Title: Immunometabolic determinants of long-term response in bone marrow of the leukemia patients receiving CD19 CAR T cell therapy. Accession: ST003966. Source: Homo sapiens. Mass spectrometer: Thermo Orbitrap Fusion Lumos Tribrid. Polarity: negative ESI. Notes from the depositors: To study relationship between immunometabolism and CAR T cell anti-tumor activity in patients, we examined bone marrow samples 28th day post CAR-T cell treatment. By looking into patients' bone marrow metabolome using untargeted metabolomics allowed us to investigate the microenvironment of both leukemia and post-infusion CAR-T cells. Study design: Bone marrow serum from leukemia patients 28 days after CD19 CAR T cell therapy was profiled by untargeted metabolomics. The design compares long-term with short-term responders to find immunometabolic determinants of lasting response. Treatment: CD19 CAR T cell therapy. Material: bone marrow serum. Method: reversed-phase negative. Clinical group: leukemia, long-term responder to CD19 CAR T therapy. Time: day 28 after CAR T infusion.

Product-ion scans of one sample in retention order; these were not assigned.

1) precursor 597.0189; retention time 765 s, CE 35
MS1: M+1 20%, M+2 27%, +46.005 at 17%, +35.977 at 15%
|m/e|I|
|:---|:---|
|92.9952|0.35|
|112.9849|0.45|
|290.9849|0.34|
|314.9854|0.33|
|326.9852|0.92|
|332.9949|0.42|
|346.9917|0.46|
|353.0009|0.54|
|364.9814|0.97|
|373.0068|0.49|
|392.9765|1.00|
|393.0121|0.36|
|412.9832|0.66|
|432.9898|0.44|

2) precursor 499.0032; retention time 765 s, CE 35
|m/e|I|
|:---|:---|
|92.9952|0.60|
|146.9868|0.85|
|170.9867|0.73|
|182.9866|0.61|
|192.9888|0.61|
|204.9887|0.62|
|216.9888|0.77|
|240.9886|0.90|
|268.9833|0.88|
|278.9851|0.69|
|290.9852|1.00|
|306.9798|0.89|
|314.9854|0.98|
|334.9922|0.72|

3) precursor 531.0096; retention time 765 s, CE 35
|m/e|I|
|:---|:---|
|112.9850|0.76|
|146.9869|0.63|
|178.9924|0.63|
|182.9865|0.62|
|252.9890|0.65|
|272.9948|0.64|
|290.9857|1.00|
|302.9853|0.86|
|318.9800|0.84|
|322.9917|0.72|
|326.9857|0.76|
|340.9814|0.65|
|346.9915|0.95|
|366.9972|0.73|

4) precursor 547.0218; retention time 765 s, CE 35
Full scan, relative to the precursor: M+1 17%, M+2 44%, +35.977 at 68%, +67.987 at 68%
|m/e|I|
|:---|:---|
|170.9866|0.29|
|240.9886|0.29|
|266.9853|0.29|
|290.9860|0.30|
|296.9948|0.37|
|314.9850|0.77|
|317.0011|0.32|
|323.0103|0.30|
|334.9914|0.44|
|342.9800|0.80|
|354.9980|0.29|
|362.9860|1.00|
|382.9918|0.79|
|402.9990|0.36|

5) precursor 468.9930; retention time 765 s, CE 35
|m/e|I|
|:---|:---|
|92.9952|0.25|
|112.9849|0.46|
|192.9887|0.23|
|204.9885|0.39|
|216.9886|0.34|
|228.9886|0.43|
|264.9882|0.37|
|266.9854|0.39|
|278.9848|1.00|
|284.9945|0.55|
|298.9920|0.29|
|305.0010|0.53|
|316.9823|0.37|
|344.9766|0.39|

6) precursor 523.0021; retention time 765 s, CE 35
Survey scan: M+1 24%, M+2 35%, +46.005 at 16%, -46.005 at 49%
|m/e|I|
|:---|:---|
|92.9952|0.16|
|112.9850|0.24|
|146.9867|0.16|
|216.9885|0.18|
|224.9958|0.16|
|254.9858|0.16|
|274.9924|0.20|
|294.9992|0.19|
|302.9859|0.22|
|309.9837|0.25|
|314.9859|0.17|
|328.9817|0.28|
|378.9783|1.00|
|398.9848|0.32|

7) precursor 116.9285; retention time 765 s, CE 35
|m/e|I|
|:---|:---|
|73.0290|0.05|
|99.9252|1.00|
|100.9253|0.06|
|116.9279|0.53|

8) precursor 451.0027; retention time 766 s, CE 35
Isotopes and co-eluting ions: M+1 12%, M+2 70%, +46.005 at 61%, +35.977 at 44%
|m/e|I|
|:---|:---|
|92.9952|0.38|
|108.9900|0.31|
|112.9850|0.31|
|146.9867|0.36|
|204.9886|0.32|
|216.9888|0.33|
|228.9886|0.30|
|240.9884|0.80|
|246.9981|0.30|
|267.0042|0.40|
|278.9850|0.90|
|306.9800|1.00|
|326.9864|0.54|
|346.9922|0.37|

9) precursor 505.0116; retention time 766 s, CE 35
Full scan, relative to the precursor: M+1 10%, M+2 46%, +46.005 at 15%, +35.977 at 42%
|m/e|I|
|:---|:---|
|112.9849|0.09|
|128.9960|0.08|
|146.9869|0.12|
|198.9984|0.09|
|216.9888|0.09|
|222.9988|0.08|
|266.9856|0.08|
|290.9858|0.25|
|292.9840|0.08|
|310.9926|0.08|
|340.9822|1.00|
|360.9887|0.40|
|380.9946|0.26|
|401.0019|0.12|

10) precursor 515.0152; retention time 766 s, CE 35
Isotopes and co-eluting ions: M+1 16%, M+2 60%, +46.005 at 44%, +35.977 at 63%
|m/e|I|
|:---|:---|
|68.9953|0.32|
|92.9952|0.33|
|112.9849|0.37|
|146.9868|0.33|
|204.9887|0.36|
|228.9890|0.38|
|264.9886|0.46|
|284.9947|0.49|
|302.9852|0.99|
|305.0007|0.39|
|322.9919|0.64|
|330.9799|1.00|
|350.9861|0.96|
|370.9921|0.57|

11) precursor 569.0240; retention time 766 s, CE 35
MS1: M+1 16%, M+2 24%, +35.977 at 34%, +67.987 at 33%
|m/e|I|
|:---|:---|
|112.9849|0.15|
|216.9890|0.13|
|266.9859|0.16|
|283.2629|0.90|
|284.2666|0.23|
|314.9855|0.19|
|328.9819|0.13|
|334.9910|0.15|
|364.9817|1.00|
|378.9788|0.12|
|384.9879|0.67|
|404.9946|0.45|
|425.0012|0.28|
|445.0067|0.13|

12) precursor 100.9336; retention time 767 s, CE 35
|m/e|I|
|:---|:---|
|57.0341|0.02|
|83.9303|0.70|
|100.9330|1.00|

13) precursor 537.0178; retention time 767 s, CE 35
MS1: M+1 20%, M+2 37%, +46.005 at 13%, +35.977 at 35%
|m/e|I|
|:---|:---|
|112.9849|0.16|
|146.9869|0.14|
|192.9885|0.11|
|204.9891|0.14|
|216.9885|0.12|
|248.9955|0.13|
|252.9893|0.11|
|266.9851|0.12|
|302.9853|0.23|
|322.9918|0.23|
|352.9816|1.00|
|372.9878|0.69|
|392.9942|0.37|
|413.0004|0.13|

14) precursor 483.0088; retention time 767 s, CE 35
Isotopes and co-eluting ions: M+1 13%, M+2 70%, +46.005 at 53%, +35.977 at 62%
|m/e|I|
|:---|:---|
|202.9926|0.30|
|216.9886|0.33|
|222.9987|0.24|
|240.9888|0.25|
|252.9886|0.51|
|266.9855|0.27|
|268.9834|0.24|
|272.9945|0.40|
|279.0043|0.32|
|290.9854|1.00|
|318.9799|1.00|
|338.9860|0.74|
|358.9918|0.49|
|378.9988|0.25|

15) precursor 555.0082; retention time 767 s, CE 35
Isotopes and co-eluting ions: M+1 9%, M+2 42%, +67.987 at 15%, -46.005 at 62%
|m/e|I|
|:---|:---|
|112.9849|0.25|
|146.9867|0.18|
|204.9890|0.19|
|228.9890|0.21|
|242.9861|0.23|
|266.9855|0.23|
|290.9860|0.18|
|306.9994|0.26|
|340.9816|0.48|
|390.9784|1.00|
|410.9854|0.43|
|430.9921|0.22|
|463.4135|0.21|
|481.4255|0.20|

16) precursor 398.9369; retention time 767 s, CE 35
|m/e|I|
|:---|:---|
|68.9953|0.11|
|79.9568|1.00|
|92.9952|0.12|
|96.9595|0.18|
|98.9552|0.61|
|108.9900|0.12|
|116.9951|0.11|
|118.9920|0.21|
|168.9892|0.11|
|210.9979|0.20|
|228.9884|0.11|
|231.0043|0.11|
|290.9849|0.12|
|398.9349|0.25|

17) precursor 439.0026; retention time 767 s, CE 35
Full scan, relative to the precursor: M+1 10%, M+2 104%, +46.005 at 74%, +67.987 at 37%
|m/e|I|
|:---|:---|
|92.9952|0.53|
|128.9963|0.44|
|146.9868|0.52|
|152.9960|0.39|
|170.9868|0.61|
|178.9925|0.52|
|192.9885|0.46|
|216.9887|0.46|
|222.9986|0.40|
|228.9885|0.51|
|266.9852|1.00|
|294.9807|0.49|
|314.9870|0.55|
|378.9787|0.38|

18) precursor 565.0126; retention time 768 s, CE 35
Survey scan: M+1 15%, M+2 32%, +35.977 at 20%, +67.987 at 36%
|m/e|I|
|:---|:---|
|204.9883|0.32|
|216.9887|0.32|
|266.9857|0.36|
|302.9852|0.35|
|314.9854|0.95|
|320.9951|0.57|
|334.9915|0.50|
|341.0005|0.66|
|352.9816|1.00|
|361.0069|0.39|
|380.9759|0.86|
|381.0136|0.31|
|400.9828|0.52|
|420.9888|0.40|

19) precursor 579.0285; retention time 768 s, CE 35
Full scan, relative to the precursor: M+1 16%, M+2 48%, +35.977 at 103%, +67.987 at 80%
|m/e|I|
|:---|:---|
|92.9952|0.31|
|112.9850|0.48|
|170.9864|0.35|
|277.2159|0.51|
|279.2316|0.57|
|288.9884|0.36|
|290.9861|0.33|
|326.9853|0.75|
|340.9822|0.33|
|346.9911|0.58|
|354.9797|0.74|
|374.9858|1.00|
|394.9920|0.76|
|414.9993|0.43|

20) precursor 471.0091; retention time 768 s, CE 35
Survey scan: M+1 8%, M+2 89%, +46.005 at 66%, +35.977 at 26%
|m/e|I|
|:---|:---|
|92.9952|0.61|
|112.9849|0.67|
|120.9900|0.55|
|146.9868|0.52|
|170.9866|0.62|
|178.9926|0.47|
|204.9886|0.76|
|216.9888|0.51|
|240.9888|0.76|
|242.9855|0.51|
|260.9948|0.43|
|278.9850|0.81|
|306.9801|1.00|
|326.9866|0.62|

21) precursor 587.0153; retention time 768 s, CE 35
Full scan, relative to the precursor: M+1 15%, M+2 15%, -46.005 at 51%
|m/e|I|
|:---|:---|
|92.9952|0.19|
|112.9849|0.28|
|216.9890|0.16|
|266.9858|0.17|
|278.9858|0.19|
|286.9928|0.15|
|298.9924|0.18|
|328.9829|0.16|
|352.9820|0.43|
|372.9880|0.20|
|402.9788|1.00|
|422.9854|0.39|
|442.9909|0.26|
|462.9975|0.15|

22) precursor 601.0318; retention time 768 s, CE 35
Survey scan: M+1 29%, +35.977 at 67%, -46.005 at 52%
|m/e|I|
|:---|:---|
|112.9850|0.25|
|216.9889|0.16|
|266.9854|0.18|
|272.9960|0.15|
|278.9863|0.16|
|326.9855|0.30|
|340.9823|0.16|
|346.9912|0.15|
|376.9814|0.99|
|390.9788|0.15|
|396.9881|1.00|
|416.9946|0.54|
|437.0006|0.33|
|457.0065|0.16|

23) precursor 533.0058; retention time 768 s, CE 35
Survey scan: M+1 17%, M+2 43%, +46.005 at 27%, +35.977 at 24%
|m/e|I|
|:---|:---|
|112.9849|0.43|
|204.9888|0.33|
|228.9887|0.37|
|264.9893|0.33|
|266.9855|0.36|
|290.9852|0.36|
|302.9855|0.94|
|308.9953|0.47|
|322.9913|0.61|
|329.0008|0.58|
|340.9817|1.00|
|349.0072|0.41|
|368.9762|0.92|
|388.9827|0.60|

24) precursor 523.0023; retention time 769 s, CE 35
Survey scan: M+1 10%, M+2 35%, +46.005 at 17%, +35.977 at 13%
|m/e|I|
|:---|:---|
|112.9849|0.32|
|170.9869|0.22|
|216.9888|0.27|
|242.9862|0.21|
|274.9926|0.27|
|282.9987|0.21|
|290.9859|0.26|
|294.9991|0.24|
|309.9836|0.31|
|318.9999|0.21|
|328.9818|0.27|
|378.9784|1.00|
|398.9851|0.39|
|418.9922|0.23|

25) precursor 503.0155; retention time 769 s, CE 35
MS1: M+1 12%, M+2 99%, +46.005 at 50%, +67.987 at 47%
|m/e|I|
|:---|:---|
|92.9952|0.41|
|112.9849|0.43|
|146.9870|0.49|
|170.9867|0.45|
|204.9884|0.42|
|210.9987|0.38|
|216.9887|0.47|
|236.9949|0.40|
|252.9892|0.39|
|254.9857|0.45|
|290.9853|1.00|
|318.9800|0.89|
|338.9860|0.69|
|358.9926|0.50|

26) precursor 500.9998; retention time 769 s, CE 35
|m/e|I|
|:---|:---|
|92.9952|0.24|
|112.9850|0.27|
|216.9883|0.26|
|228.9888|0.26|
|240.9889|0.39|
|266.9856|0.25|
|276.9884|0.25|
|290.9852|1.00|
|296.9948|0.57|
|317.0014|0.40|
|328.9818|0.37|
|337.0073|0.32|
|356.9762|0.55|
|376.9824|0.29|

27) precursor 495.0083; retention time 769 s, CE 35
|m/e|I|
|:---|:---|
|68.9953|0.50|
|92.9952|0.56|
|108.9900|0.56|
|112.9850|0.68|
|204.9887|0.48|
|240.9888|0.49|
|246.9983|0.73|
|256.9838|0.47|
|262.9923|0.52|
|267.0039|1.00|
|282.9987|0.62|
|287.0101|0.59|
|302.9851|0.92|
|330.9802|0.63|

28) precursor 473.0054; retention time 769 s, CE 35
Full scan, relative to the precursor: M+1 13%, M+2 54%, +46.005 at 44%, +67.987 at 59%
|m/e|I|
|:---|:---|
|68.9953|0.17|
|92.9951|0.18|
|112.9850|0.21|
|146.9868|0.18|
|180.9889|0.16|
|192.9890|0.20|
|204.9887|0.27|
|205.1587|0.18|
|224.9958|0.17|
|278.9849|0.18|
|298.9915|0.22|
|328.9818|1.00|
|348.9881|0.57|
|368.9940|0.14|

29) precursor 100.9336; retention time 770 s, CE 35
|m/e|I|
|:---|:---|
|57.0341|0.02|
|83.9303|0.70|
|100.9330|1.00|

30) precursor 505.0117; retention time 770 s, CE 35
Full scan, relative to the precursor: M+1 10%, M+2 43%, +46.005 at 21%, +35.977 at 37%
|m/e|I|
|:---|:---|
|68.9953|0.13|
|92.9952|0.14|
|112.9849|0.16|
|146.9867|0.16|
|170.9868|0.16|
|192.9887|0.16|
|204.9886|0.13|
|216.9888|0.15|
|266.9856|0.14|
|290.9856|0.28|
|292.9840|0.18|
|340.9819|1.00|
|360.9882|0.47|
|380.9944|0.30|
